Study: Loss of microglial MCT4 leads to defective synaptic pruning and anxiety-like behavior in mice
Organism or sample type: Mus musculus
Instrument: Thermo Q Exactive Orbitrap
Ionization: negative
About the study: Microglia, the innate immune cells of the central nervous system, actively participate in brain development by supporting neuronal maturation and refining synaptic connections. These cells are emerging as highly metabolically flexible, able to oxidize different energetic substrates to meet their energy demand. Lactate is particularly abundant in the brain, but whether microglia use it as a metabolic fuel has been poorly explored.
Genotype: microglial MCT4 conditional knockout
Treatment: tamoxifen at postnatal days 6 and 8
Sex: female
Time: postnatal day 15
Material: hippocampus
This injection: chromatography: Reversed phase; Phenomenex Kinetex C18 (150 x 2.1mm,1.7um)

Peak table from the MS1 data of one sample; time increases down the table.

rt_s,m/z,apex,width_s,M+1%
32,214.968,1.5e4,2,-
32,307.958,7.8e4,2,-
32,202.949,6.9e4,3,-
32,489.041,6.5e4,2,-
32,308.955,6.4e4,2,-
32,243.027,6.4e4,2,-
32,131.034,3.5e4,2,-
32,533.102,2.8e4,2,-
32,167.521,2.6e4,2,-
32,382.100,2.3e4,2,-
32,473.081,2.3e4,1,-
32,192.512,1.8e4,2,-
32,258.072,1.8e4,2,-
32,341.004,1.6e4,1,-
33,103.002,5.9e4,3,-
33,199.000,5.2e4,2,-
33,519.052,4.7e4,2,-
33,178.972,4.5e4,1,-
33,248.934,3.7e4,2,-
33,98.954,3.0e4,2,-
33,671.074,9.4e4,2,-
33,268.983,9.0e4,2,-
33,577.058,8.3e4,2,-
33,382.549,7.7e4,2,-
33,208.961,7.6e4,1,-
33,454.976,6.5e4,1,-
33,424.965,6.4e4,1,-
33,369.994,5.4e4,1,-
33,197.894,5.1e4,2,-
33,387.009,4.9e4,1,-
33,254.958,4.6e4,1,-
33,398.025,4.5e4,1,-
33,709.120,4.5e4,2,-
33,230.991,3.3e4,1,-
33,412.882,8.8e4,1,-
33,196.950,8.7e4,2,-
33,138.979,6.5e4,3,-
33,558.004,6.3e4,1,-
33,402.037,6.1e4,2,-
33,111.018,5.9e4,4,-
